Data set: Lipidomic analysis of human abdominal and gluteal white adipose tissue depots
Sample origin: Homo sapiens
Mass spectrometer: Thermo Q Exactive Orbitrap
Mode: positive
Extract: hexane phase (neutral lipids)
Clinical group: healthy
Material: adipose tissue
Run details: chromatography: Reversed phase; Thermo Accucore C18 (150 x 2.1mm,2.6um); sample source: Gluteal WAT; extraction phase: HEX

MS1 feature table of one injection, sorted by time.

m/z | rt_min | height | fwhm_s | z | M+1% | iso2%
367.8834 | 1.71 | 3.6e4 | 30 | - | - | -
367.2487 | 1.75 | 4.7e4 | 38 | - | - | -
267.1725 | 1.80 | 9.0e5 | 11 | - | - | -
337.2743 | 1.80 | 6.5e4 | 208 | - | - | -
295.8840 | 1.80 | 6.5e4 | 203 | - | - | -
254.1393 | 1.80 | 3.8e4 | 19 | - | - | -
317.1156 | 1.84 | 7.7e5 | 11 | - | - | -
411.0946 | 1.84 | 5.0e4 | 29 | - | - | -
296.2590 | 1.84 | 3.2e4 | 16 | - | - | -
444.3099 | 1.89 | 3.6e5 | 11 | - | - | -
421.2336 | 1.89 | 3.5e5 | 11 | - | - | -
273.1854 | 1.89 | 1.0e5 | 16 | - | - | -
389.1127 | 1.89 | 7.0e4 | 35 | - | - | -
486.8686 | 1.89 | 5.6e4 | 120 | - | - | -
444.3327 | 1.93 | 9.5e4 | 24 | - | - | -
257.1752 | 1.93 | 6.3e4 | 86 | - | - | -
482.8565 | 1.93 | 3.6e4 | 38 | - | - | -
386.2904 | 1.98 | 6.8e4 | 13 | - | - | -
280.8908 | 1.98 | 6.6e4 | 219 | - | - | -
400.3063 | 1.98 | 6.6e4 | 32 | - | - | -
379.8566 | 1.98 | 6.4e4 | 195 | - | - | -
732.5486 | 1.98 | 5.9e4 | 19 | - | - | -
862.7863 | 1.98 | 3.3e4 | 24 | - | - | -
688.5223 | 2.02 | 9.3e4 | 16 | - | - | -
351.2534 | 2.02 | 3.5e4 | 13 | - | - | -
644.4958 | 2.06 | 1.6e5 | 19 | 1 | 33 | -
722.5068 | 2.06 | 1.0e5 | 21 | - | - | -
308.2801 | 2.06 | 6.3e4 | 144 | - | - | -
766.5329 | 2.06 | 4.6e4 | 16 | - | - | -
492.8664 | 2.06 | 4.5e4 | 38 | - | - | -
600.4690 | 2.11 | 2.5e5 | 19 | 1 | 46 | -
362.8664 | 2.11 | 1.2e5 | 291 | - | - | -
356.2787 | 2.11 | 6.0e4 | 147 | - | - | -
488.3251 | 2.11 | 3.7e4 | 16 | - | - | -
678.4802 | 2.15 | 2.1e5 | 16 | 1 | 45 | -
340.2490 | 2.15 | 9.2e4 | 16 | - | - | -
388.2700 | 2.15 | 5.6e4 | 13 | - | - | -
362.2544 | 2.15 | 3.8e4 | 35 | - | - | -
556.4430 | 2.20 | 5.0e5 | 16 | 1 | 27 | -
634.4540 | 2.20 | 4.2e5 | 19 | 1 | 37 | -
510.3914 | 2.20 | 8.5e4 | 219 | - | - | -
527.8699 | 2.20 | 4.6e4 | 69 | - | - | -
419.2484 | 2.20 | 4.5e4 | 48 | - | - | -
484.3453 | 2.20 | 4.3e4 | 24 | - | - | -
413.2671 | 2.20 | 4.1e4 | 37 | - | - | -
503.4146 | 2.20 | 3.2e4 | 27 | - | - | -
640.4644 | 2.24 | 1.2e6 | 561 | 1 | 36 | -
590.4277 | 2.24 | 9.7e5 | 13 | 1 | 34 | 9
512.4169 | 2.24 | 7.7e5 | 16 | 1 | 28 | -
729.5207 | 2.24 | 2.7e5 | 542 | - | - | -
554.4190 | 2.24 | 1.1e5 | 248 | - | - | -
299.1857 | 2.24 | 3.7e4 | 21 | - | - | -
331.0028 | 2.24 | 3.7e4 | 37 | - | - | -
497.4251 | 2.24 | 3.4e4 | 19 | - | - | -
468.3906 | 2.29 | 1.0e6 | 16 | 1 | 27 | -
403.2335 | 2.29 | 6.6e5 | 11 | - | - | -
425.2154 | 2.29 | 6.1e5 | 11 | - | - | -
448.2917 | 2.29 | 3.6e5 | 11 | - | - | -
421.3364 | 2.29 | 1.9e5 | 294 | - | - | -
686.4970 | 2.29 | 9.9e4 | 245 | - | - | -
376.3249 | 2.29 | 4.2e4 | 48 | - | - | -
263.1647 | 2.29 | 4.0e4 | 35 | - | - | -
774.5499 | 2.33 | 5.4e4 | 155 | - | - | -
367.2484 | 2.33 | 4.5e4 | 19 | - | - | -
508.3858 | 2.38 | 1.4e6 | 729 | 1 | 31 | -
424.3641 | 2.38 | 1.3e6 | 16 | 1 | 22 | -
728.5173 | 2.38 | 6.9e5 | 569 | - | - | -
376.3066 | 2.38 | 2.7e5 | 286 | - | - | -
816.5700 | 2.38 | 2.5e5 | 547 | - | - | -
323.2222 | 2.38 | 1.7e5 | 16 | - | - | -
287.2223 | 2.38 | 1.1e5 | 27 | - | - | -
369.2643 | 2.38 | 7.8e4 | 75 | - | - | -
904.6222 | 2.38 | 6.5e4 | 174 | - | - | -
485.3473 | 2.38 | 6.3e4 | 11 | - | - | -
507.3311 | 2.38 | 6.0e4 | 11 | - | - | -
684.5761 | 2.38 | 4.4e4 | 86 | - | - | -
380.3379 | 2.42 | 9.3e5 | 16 | 1 | 22 | -
363.3111 | 2.42 | 2.7e5 | 16 | - | - | -
441.3217 | 2.42 | 2.0e5 | 16 | - | - | -
486.3799 | 2.42 | 1.8e5 | 24 | - | - | -
463.3039 | 2.42 | 1.0e5 | 13 | - | - | -
293.2481 | 2.42 | 8.4e4 | 24 | - | - | -
315.1802 | 2.42 | 4.7e4 | 13 | - | - | -
751.6300 | 2.42 | 4.1e4 | 45 | - | - | -
792.7097 | 2.42 | 3.6e4 | 16 | - | - | -
329.2804 | 2.46 | 1.2e5 | 16 | - | - | -
368.2804 | 2.46 | 1.1e5 | 21 | - | - | -
312.2254 | 2.46 | 4.8e4 | 80 | - | - | -
440.3184 | 2.46 | 4.5e4 | 69 | - | - | -
420.3329 | 2.51 | 7.2e5 | 604 | - | - | -
397.2958 | 2.51 | 6.2e5 | 16 | 1 | 23 | -
336.3115 | 2.51 | 4.1e5 | 19 | - | - | -
442.3537 | 2.51 | 2.7e5 | 16 | 1 | 29 | -
340.2491 | 2.51 | 2.1e5 | 13 | - | - | -
419.2776 | 2.51 | 1.5e5 | 13 | - | - | -
271.1546 | 2.51 | 1.4e5 | 19 | - | - | -
412.3795 | 2.51 | 8.4e4 | 13 | - | - | -
273.1852 | 2.51 | 4.1e4 | 27 | - | - | -
253.1441 | 2.51 | 4.0e4 | 29 | - | - | -
398.3274 | 2.55 | 4.4e5 | 16 | 1 | 25 | -
307.1910 | 2.55 | 3.9e5 | 11 | - | - | -
375.2513 | 2.55 | 3.0e5 | 16 | 1 | 23 | -
352.2476 | 2.55 | 2.4e5 | 13 | - | - | -
530.3712 | 2.55 | 4.5e4 | 19 | - | - | -
388.2623 | 2.60 | 1.3e6 | 11 | - | - | -
331.2249 | 2.60 | 1.8e5 | 16 | - | - | -
730.5236 | 2.60 | 8.2e4 | 211 | - | - | -
646.4548 | 2.60 | 5.8e4 | 61 | - | - | -
305.2473 | 2.60 | 4.2e4 | 24 | - | - | -
552.3947 | 2.60 | 3.5e4 | 64 | - | - | -
553.4158 | 2.64 | 4.6e5 | 552 | - | - | -
685.4940 | 2.64 | 3.7e5 | 577 | - | - | -
326.2695 | 2.64 | 1.3e5 | 16 | - | - | -
517.3943 | 2.64 | 5.7e4 | 35 | - | - | -
466.3644 | 2.64 | 5.2e4 | 91 | - | - | -
462.3447 | 2.64 | 5.1e4 | 21 | - | - | -
311.2951 | 2.69 | 2.7e5 | 11 | - | - | -
356.3531 | 2.69 | 1.3e5 | 13 | - | - | -
299.2224 | 2.69 | 1.2e5 | 16 | - | - | -
427.2465 | 2.69 | 6.1e4 | 69 | - | - | -
404.3381 | 2.69 | 5.1e4 | 85 | - | - | -
319.2253 | 2.69 | 4.8e4 | 91 | - | - | -
299.1858 | 2.69 | 4.4e4 | 21 | - | - | -
391.8302 | 2.69 | 4.3e4 | 19 | - | - | -
706.4543 | 2.77 | 9.9e4 | 11 | - | - | -
351.2536 | 2.77 | 3.9e4 | 13 | - | - | -
251.0473 | 2.82 | 6.4e5 | 13 | 1 | 11 | -
408.2311 | 2.82 | 3.4e5 | 13 | - | - | -
363.1726 | 2.82 | 9.4e4 | 16 | - | - | -
428.3379 | 2.82 | 9.4e4 | 19 | - | - | -
395.7904 | 2.82 | 6.8e4 | 166 | - | - | -
549.3811 | 2.82 | 5.1e4 | 102 | - | - | -
384.3116 | 2.86 | 6.4e4 | 13 | - | - | -
602.9309 | 2.86 | 6.4e4 | 93 | - | - | -
648.4696 | 2.91 | 1.6e5 | 11 | - | - | -
690.4584 | 2.91 | 1.5e5 | 11 | - | - | -
624.9439 | 2.95 | 5.7e4 | 56 | - | - | -
448.3644 | 2.95 | 3.8e4 | 21 | - | - | -
570.4585 | 3.00 | 4.1e5 | 173 | 1 | 35 | -
604.4432 | 3.00 | 2.8e5 | 13 | - | - | -
323.2222 | 3.00 | 1.6e5 | 16 | - | - | -
544.3861 | 3.00 | 1.1e5 | 13 | - | - | -
558.9050 | 3.00 | 9.5e4 | 96 | - | - | -
514.8790 | 3.00 | 6.8e4 | 88 | - | - | -
527.8696 | 3.00 | 5.0e4 | 27 | - | - | -
448.8385 | 3.00 | 4.8e4 | 16 | - | - | -
548.3474 | 3.00 | 4.8e4 | 96 | - | - | -
333.3004 | 3.04 | 1.8e5 | 131 | - | - | -
492.3646 | 3.04 | 1.1e5 | 91 | 2 | 57 | -
536.8923 | 3.04 | 7.9e4 | 120 | - | - | -
450.3221 | 3.04 | 6.6e4 | 77 | - | - | -
834.6152 | 3.04 | 6.2e4 | 115 | - | - | -
780.6712 | 3.04 | 5.0e4 | 131 | - | - | -
526.4325 | 3.08 | 5.4e5 | 235 | 1 | 29 | -
358.3686 | 3.08 | 5.1e5 | 66 | - | - | -
500.3596 | 3.08 | 1.5e5 | 13 | - | - | -
356.3894 | 3.08 | 6.3e4 | 115 | - | - | -
668.5475 | 3.08 | 4.8e4 | 120 | - | - | -
560.4170 | 3.13 | 5.3e5 | 11 | 1 | 31 | -
463.1318 | 3.13 | 2.3e5 | 29 | - | - | -
363.3110 | 3.13 | 1.7e5 | 16 | - | - | -
480.1584 | 3.13 | 1.6e5 | 24 | - | - | -
289.2743 | 3.13 | 1.4e5 | 128 | - | - | -
508.1898 | 3.13 | 1.3e5 | 24 | - | - | -
411.1728 | 3.13 | 1.0e5 | 61 | - | - | -
485.1138 | 3.13 | 7.8e4 | 19 | - | - | -
456.2311 | 3.13 | 6.7e4 | 13 | - | - | -
306.3005 | 3.13 | 5.4e4 | 32 | - | - | -
482.8566 | 3.13 | 4.5e4 | 27 | - | - | -
336.1293 | 3.13 | 4.5e4 | 29 | - | - | -
464.3594 | 3.17 | 1.1e6 | 552 | 1 | 27 | -
380.3378 | 3.17 | 4.6e5 | 16 | 1 | 23 | -
530.3703 | 3.17 | 1.3e5 | 16 | - | - | -
598.4455 | 3.17 | 9.9e4 | 472 | - | - | -
624.4424 | 3.17 | 8.9e4 | 74 | - | - | -
331.3406 | 3.17 | 5.5e4 | 61 | - | - | -
429.1228 | 3.17 | 4.9e4 | 40 | - | - | -
287.2418 | 3.17 | 4.7e4 | 139 | - | - | -
286.9492 | 3.17 | 4.1e4 | 21 | - | - | -
422.3496 | 3.22 | 1.1e5 | 11 | - | - | -
351.2536 | 3.22 | 4.1e4 | 11 | - | - | -
516.3910 | 3.26 | 6.8e5 | 13 | 1 | 31 | -
482.4063 | 3.26 | 5.9e5 | 216 | 1 | 30 | -
336.3114 | 3.26 | 5.2e5 | 13 | 1 | 20 | -
319.2848 | 3.26 | 4.9e5 | 13 | - | - | -
456.3328 | 3.26 | 1.7e5 | 13 | - | - | -
376.2703 | 3.26 | 1.2e5 | 19 | - | - | -
790.5898 | 3.26 | 8.9e4 | 184 | 1 | 48 | -
580.9181 | 3.26 | 7.7e4 | 104 | - | - | -
505.8558 | 3.26 | 6.1e4 | 166 | - | - | -
488.3252 | 3.26 | 4.7e4 | 27 | - | - | -
352.3217 | 3.31 | 1.4e5 | 13 | - | - | -
313.3664 | 3.31 | 1.0e5 | 488 | - | - | -
448.3400 | 3.31 | 7.5e4 | 160 | - | - | -
426.3250 | 3.31 | 6.2e4 | 61 | - | - | -
795.7274 | 3.31 | 5.1e4 | 142 | - | - | -
608.3861 | 3.31 | 4.6e4 | 45 | - | - | -
275.2586 | 3.35 | 3.4e5 | 16 | - | - | -
417.3019 | 3.35 | 2.4e5 | 491 | - | - | -
330.3372 | 3.35 | 2.2e5 | 173 | - | - | -
728.4889 | 3.35 | 2.2e5 | 11 | - | - | -
658.5113 | 3.35 | 2.0e5 | 245 | 1 | 42 | -
746.5639 | 3.35 | 1.2e5 | 251 | - | - | -
369.3846 | 3.35 | 5.3e4 | 37 | - | - | -
314.3422 | 3.35 | 4.9e4 | 27 | - | - | -
462.3448 | 3.35 | 4.8e4 | 19 | - | - | -
702.4950 | 3.39 | 1.2e6 | 11 | 1 | 43 | -
284.3317 | 3.39 | 8.7e5 | 216 | 1 | 21 | -
472.3642 | 3.39 | 6.8e5 | 13 | 1 | 28 | -
267.1231 | 3.39 | 2.4e5 | 11 | - | - | -
700.4593 | 3.39 | 2.2e5 | 11 | - | - | -
412.3062 | 3.39 | 1.6e5 | 11 | - | - | -
323.1855 | 3.39 | 1.1e5 | 11 | - | - | -
491.1130 | 3.39 | 7.6e4 | 186 | - | - | -
320.3163 | 3.39 | 6.1e4 | 11 | - | - | -
258.2070 | 3.39 | 5.2e4 | 139 | - | - | -
460.2938 | 3.39 | 5.1e4 | 115 | - | - | -
532.3524 | 3.39 | 4.4e4 | 19 | - | - | -
438.3799 | 3.44 | 8.0e5 | 115 | 1 | 22 | -
315.2325 | 3.44 | 5.3e5 | 8 | - | - | -
306.2431 | 3.48 | 5.0e4 | 43 | - | - | -
668.5474 | 3.48 | 5.0e4 | 16 | - | - | -
374.0637 | 3.48 | 4.7e4 | 27 | - | - | -
360.3114 | 3.53 | 9.3e5 | 11 | - | - | -
332.2801 | 3.53 | 4.3e5 | 11 | - | - | -
772.5436 | 3.53 | 4.1e5 | 566 | - | - | -
477.0975 | 3.53 | 8.7e4 | 323 | - | - | -
640.5868 | 3.53 | 4.9e4 | 126 | - | - | -
702.5378 | 3.57 | 1.6e5 | 248 | - | - | -
615.4872 | 3.57 | 9.8e4 | 136 | - | - | -
470.8533 | 3.57 | 6.8e4 | 133 | - | - | -
385.3793 | 3.57 | 5.5e4 | 29 | - | - | -
287.2420 | 3.57 | 5.1e4 | 24 | - | - | -
456.2310 | 3.57 | 4.6e4 | 16 | - | - | -
428.3381 | 3.62 | 5.9e5 | 11 | - | - | -
430.3901 | 3.62 | 1.1e5 | 45 | - | - | -
394.3536 | 3.66 | 5.7e5 | 123 | 1 | 11 | -
485.3614 | 3.66 | 1.8e5 | 16 | - | - | -
427.3582 | 3.66 | 1.1e5 | 11 | - | - | -
698.5936 | 3.66 | 6.5e4 | 203 | - | - | -
754.6549 | 3.71 | 5.5e4 | 203 | - | - | -
795.7265 | 3.71 | 5.5e4 | 11 | - | - | -
654.3333 | 3.75 | 6.6e5 | 152 | 1 | 36 | 10
357.3117 | 3.75 | 3.1e5 | 11 | - | - | -
637.3063 | 3.75 | 1.8e5 | 128 | 1 | 46 | -
377.3270 | 3.75 | 1.2e5 | 248 | - | - | -
484.4174 | 3.75 | 1.0e5 | 13 | - | - | -
304.8962 | 3.75 | 7.4e4 | 227 | - | - | -
703.5407 | 3.75 | 7.0e4 | 133 | - | - | -
358.8546 | 3.80 | 4.7e4 | 21 | - | - | -
418.3174 | 3.84 | 2.7e5 | 11 | - | - | -
345.2643 | 3.84 | 5.6e4 | 64 | - | - | -
312.2256 | 3.84 | 5.3e4 | 27 | - | - | -
429.1232 | 3.84 | 5.1e4 | 29 | - | - | -
384.3115 | 3.89 | 2.8e5 | 13 | - | - | -
353.3422 | 3.89 | 2.2e5 | 19 | - | - | -
484.4372 | 3.89 | 1.4e5 | 16 | - | - | -
446.3488 | 3.89 | 1.4e5 | 27 | - | - | -
328.3580 | 3.89 | 1.1e5 | 139 | - | - | -
398.4003 | 3.89 | 1.0e5 | 13 | - | - | -
628.4990 | 3.89 | 8.7e4 | 104 | - | - | -
504.3210 | 3.89 | 6.6e4 | 125 | - | - | -
372.1668 | 3.89 | 6.2e4 | 136 | - | - | -
420.2969 | 3.89 | 6.1e4 | 43 | - | - | -
391.8299 | 3.89 | 5.9e4 | 64 | - | - | -
375.3225 | 3.93 | 3.4e5 | 154 | 1 | 20 | -
350.3271 | 3.93 | 3.3e5 | 123 | 1 | 20 | -
682.3646 | 3.93 | 2.9e5 | 168 | - | - | -
453.3438 | 3.93 | 8.3e4 | 185 | - | - | -
672.5266 | 3.93 | 5.9e4 | 27 | - | - | -
722.5947 | 3.93 | 4.8e4 | 19 | - | - | -
358.3686 | 3.98 | 5.6e5 | 88 | - | - | -
300.2903 | 3.98 | 4.9e5 | 518 | - | - | -
256.2641 | 3.98 | 2.5e5 | 16 | - | - | -
429.2620 | 3.98 | 7.7e4 | 101 | - | - | -
392.2658 | 4.02 | 2.0e5 | 248 | - | - | -
298.3474 | 4.02 | 1.6e5 | 238 | - | - | -
584.4740 | 4.02 | 1.4e5 | 184 | - | - | -
415.1066 | 4.02 | 5.8e4 | 141 | - | - | -
422.3851 | 4.02 | 5.5e4 | 37 | - | - | -
356.2787 | 4.02 | 5.3e4 | 35 | - | - | -
544.3862 | 4.02 | 4.8e4 | 21 | - | - | -
284.8704 | 4.06 | 1.4e5 | 566 | - | - | -
414.1836 | 4.06 | 1.2e5 | 512 | - | - | -
545.4616 | 4.06 | 5.1e4 | 19 | - | - | -
399.1788 | 4.11 | 5.6e5 | 469 | 1 | 20 | -
518.3704 | 4.11 | 2.6e5 | 13 | - | - | -
523.3253 | 4.11 | 1.6e5 | 11 | - | - | -
301.2936 | 4.11 | 1.0e5 | 237 | - | - | -
372.1020 | 4.11 | 7.2e4 | 11 | - | - | -
336.1293 | 4.11 | 6.1e4 | 24 | - | - | -
275.2010 | 4.11 | 5.0e4 | 187 | - | - | -
359.3721 | 4.15 | 1.4e5 | 90 | - | - | -
683.3679 | 4.15 | 1.2e5 | 176 | - | - | -
734.0205 | 4.15 | 6.6e4 | 21 | - | - | -
306.2428 | 4.15 | 5.2e4 | 11 | - | - | -
554.1774 | 4.20 | 7.8e5 | 21 | 1 | 50 | 30
711.5062 | 4.20 | 1.3e5 | 107 | 2 | 68 | -
368.2205 | 4.20 | 1.0e5 | 208 | - | - | -
656.5824 | 4.20 | 5.7e4 | 32 | - | - | -
371.1021 | 4.24 | 2.8e5 | 21 | - | - | -
558.4196 | 4.24 | 8.6e4 | 16 | - | - | -
338.3424 | 4.24 | 5.6e4 | 19 | - | - | -
384.2082 | 4.29 | 8.7e5 | 510 | 1 | 15 | -
452.3957 | 4.29 | 3.6e5 | 155 | 1 | 29 | -
667.4801 | 4.29 | 2.1e5 | 112 | 2 | 87 | -
689.4935 | 4.29 | 1.8e5 | 83 | 2 | 79 | -
733.5198 | 4.29 | 9.8e4 | 91 | - | - | -
611.5461 | 4.29 | 6.8e4 | 208 | - | - | -
372.0667 | 4.29 | 5.6e4 | 59 | - | - | -
496.4219 | 4.33 | 2.7e5 | 168 | 1 | 29 | -
792.6722 | 4.33 | 6.8e4 | 214 | - | - | -
287.2418 | 4.33 | 5.2e4 | 21 | - | - | -
645.4672 | 4.37 | 2.6e5 | 112 | 2 | 88 | -
315.2728 | 4.37 | 6.2e4 | 35 | - | - | -
288.9225 | 4.42 | 5.5e5 | 788 | - | - | -
408.3693 | 4.42 | 4.0e5 | 59 | 1 | 24 | -
623.4540 | 4.42 | 3.3e5 | 101 | 2 | 64 | -
393.2902 | 4.42 | 1.7e5 | 16 | - | - | -
563.4045 | 4.42 | 1.3e5 | 61 | - | - | -
391.3424 | 4.42 | 9.8e4 | 37 | - | - | -
360.3116 | 4.42 | 5.0e4 | 11 | - | - | -
459.2668 | 4.46 | 6.2e5 | 11 | - | - | -
504.3244 | 4.46 | 3.5e5 | 11 | - | - | -
270.2797 | 4.46 | 1.5e5 | 75 | - | - | -
282.2797 | 4.46 | 1.2e5 | 88 | - | - | -
920.6893 | 4.51 | 8.8e4 | 77 | - | - | -
364.3427 | 4.55 | 4.2e5 | 13 | - | - | -
601.4406 | 4.55 | 3.6e5 | 109 | 2 | 71 | -
347.3161 | 4.55 | 2.8e5 | 13 | - | - | -
363.2933 | 4.55 | 2.8e5 | 88 | - | - | -
836.0894 | 4.55 | 7.4e4 | 48 | - | - | -
607.0965 | 4.55 | 6.7e4 | 21 | - | - | -
918.8124 | 4.55 | 5.8e4 | 61 | - | - | -
557.4145 | 4.60 | 4.2e5 | 93 | 2 | 69 | -
579.4279 | 4.60 | 4.2e5 | 107 | 2 | 64 | -
792.0631 | 4.60 | 1.8e5 | 72 | - | - | -
385.2353 | 4.60 | 1.0e5 | 88 | - | - | -
414.8686 | 4.60 | 8.3e4 | 259 | - | - | -
408.2862 | 4.60 | 7.9e4 | 165 | - | - | -
586.5422 | 4.60 | 6.8e4 | 21 | - | - | -
385.2754 | 4.60 | 6.2e4 | 53 | - | - | -
363.8714 | 4.60 | 5.9e4 | 16 | - | - | -
341.2328 | 4.60 | 5.8e4 | 21 | - | - | -
535.4017 | 4.64 | 4.6e5 | 83 | 2 | 61 | -
408.3095 | 4.64 | 1.5e5 | 93 | - | - | -
814.0760 | 4.64 | 1.2e5 | 64 | - | - | -
749.0393 | 4.64 | 7.8e4 | 42 | - | - | -
773.4883 | 4.64 | 7.3e4 | 19 | - | - | -
372.1670 | 4.64 | 6.6e4 | 16 | - | - | -
338.3426 | 4.64 | 6.0e4 | 19 | - | - | -
513.3885 | 4.69 | 3.4e5 | 83 | 2 | 62 | -
303.2900 | 4.69 | 3.0e5 | 13 | - | - | -
548.3945 | 4.69 | 1.6e5 | 90 | - | - | -
320.3165 | 4.69 | 1.4e5 | 11 | - | - | -
325.2722 | 4.69 | 1.4e5 | 21 | - | - | -
369.3846 | 4.69 | 5.9e4 | 48 | - | - | -
385.3792 | 4.73 | 7.0e4 | 27 | - | - | -
453.3433 | 4.73 | 6.5e4 | 43 | - | - | -
534.3873 | 4.77 | 9.9e4 | 72 | - | - | -
519.7131 | 4.77 | 8.9e4 | 64 | - | - | -
476.3079 | 4.77 | 7.5e4 | 82 | - | - | -
541.4514 | 4.77 | 7.1e4 | 91 | - | - | -
964.7164 | 4.77 | 6.6e4 | 53 | - | - | -
747.5355 | 4.82 | 5.3e5 | 77 | 1 | 41 | -
491.3755 | 4.82 | 3.1e5 | 104 | 2 | 58 | -
356.9102 | 4.82 | 1.9e5 | 676 | - | - | -
744.5846 | 4.82 | 1.3e5 | 98 | - | - | -
876.6637 | 4.82 | 1.1e5 | 85 | - | - | -
441.8882 | 4.82 | 9.8e4 | 208 | - | - | -
549.0638 | 4.82 | 8.7e4 | 64 | - | - | -
391.8298 | 4.82 | 7.2e4 | 48 | - | - | -
611.5464 | 4.82 | 7.1e4 | 27 | - | - | -
259.1330 | 4.82 | 6.7e4 | 51 | - | - | -
769.5483 | 4.86 | 3.4e5 | 88 | 1 | 39 | -
469.3629 | 4.86 | 2.5e5 | 45 | 2 | 52 | -
326.3059 | 4.86 | 2.3e5 | 11 | - | - | -
363.2522 | 4.86 | 2.2e5 | 13 | - | - | -
563.0702 | 4.86 | 1.3e5 | 82 | - | - | -
504.7027 | 4.86 | 1.1e5 | 82 | - | - | -
356.2789 | 4.86 | 1.0e5 | 34 | - | - | -
362.2985 | 4.91 | 1.3e6 | 13 | 2 | 44 | -
519.3750 | 4.91 | 3.8e5 | 19 | - | - | -
700.5579 | 4.91 | 1.6e5 | 64 | - | - | -
832.6370 | 4.91 | 1.4e5 | 74 | - | - | -
577.7456 | 4.91 | 1.2e5 | 48 | 3 | 87 | -
466.4117 | 4.91 | 7.7e4 | 21 | - | - | -
521.3826 | 4.91 | 7.5e4 | 37 | - | - | -
336.1291 | 4.91 | 6.9e4 | 24 | - | - | -
703.5091 | 4.95 | 9.9e5 | 82 | 2 | 83 | -
723.5895 | 4.95 | 6.4e5 | 16 | 1 | 40 | -
468.3581 | 4.95 | 2.1e5 | 11 | - | - | -
548.7295 | 4.95 | 1.7e5 | 61 | - | - | -
305.9127 | 4.95 | 1.6e5 | 384 | - | - | -
813.5746 | 4.95 | 1.4e5 | 69 | - | - | -
727.0267 | 4.95 | 1.2e5 | 74 | - | - | -
835.5869 | 4.95 | 8.7e4 | 13 | - | - | -
519.4079 | 4.95 | 6.2e4 | 27 | - | - | -
533.7193 | 4.99 | 2.3e5 | 61 | 3 | 84 | -
340.2847 | 4.99 | 1.7e5 | 21 | - | - | -
